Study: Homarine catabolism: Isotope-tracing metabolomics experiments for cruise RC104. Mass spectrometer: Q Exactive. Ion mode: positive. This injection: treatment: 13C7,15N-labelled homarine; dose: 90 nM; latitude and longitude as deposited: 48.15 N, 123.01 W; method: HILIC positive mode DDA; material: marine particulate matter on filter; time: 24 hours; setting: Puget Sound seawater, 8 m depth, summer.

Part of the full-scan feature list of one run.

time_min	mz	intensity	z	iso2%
24.73	342.8860	2.1e5	-	-
24.73	718.8338	1.3e5	-	-
24.73	413.8729	1.3e5	-	-
24.73	644.3395	1.2e5	-	-
24.73	771.7839	9.2e4	-	-
24.73	655.3308	7.3e4	-	-
24.73	870.7034	6.0e4	-	-
24.74	738.8114	7.2e5	-	-
24.74	698.7929	4.5e5	-	-
24.74	169.9799	2.3e5	-	-
24.74	874.8053	1.5e5	-	-
24.74	550.8378	1.2e5	-	-
24.74	128.9719	9.4e4	-	-
24.74	487.8422	9.2e4	-	-
24.76	506.8740	3.4e5	-	-
24.76	382.9044	2.8e5	-	-
24.76	706.8411	2.3e5	-	-
24.76	550.8691	2.0e5	-	-
24.76	237.0747	1.6e5	-	-
24.76	833.7841	1.5e5	-	-
24.76	128.9331	1.1e5	-	-
24.76	687.8016	1.0e5	-	-
24.76	317.9159	7.6e4	-	-
24.76	864.8154	7.2e4	-	-
24.76	382.8724	6.9e4	-	-
24.78	612.8381	3.4e5	-	-
24.78	129.3330	3.0e5	-	-
24.78	568.8741	2.8e5	-	-
24.78	381.8777	2.1e5	-	-
24.78	843.3042	2.0e5	-	-
24.78	675.8407	1.7e5	-	-
24.78	466.8555	1.2e5	-	-
24.78	728.3217	1.1e5	-	-
24.78	253.9316	7.3e4	-	-
24.79	128.9266	1.9e5	-	-
24.79	718.8018	1.3e5	-	-
24.79	466.8869	1.2e5	-	-
24.79	729.7931	8.5e4	-	-
24.79	129.0906	8.5e4	-	-
24.79	656.8017	7.8e4	-	-
24.79	507.3761	7.5e4	-	-
24.79	99.0556	6.5e4	-	-
24.81	591.8580	1.4e5	-	-
24.84	60.0451	1.5e6	-	-
24.84	128.8171	1.1e5	-	-
24.90	128.9811	1.7e5	-	-
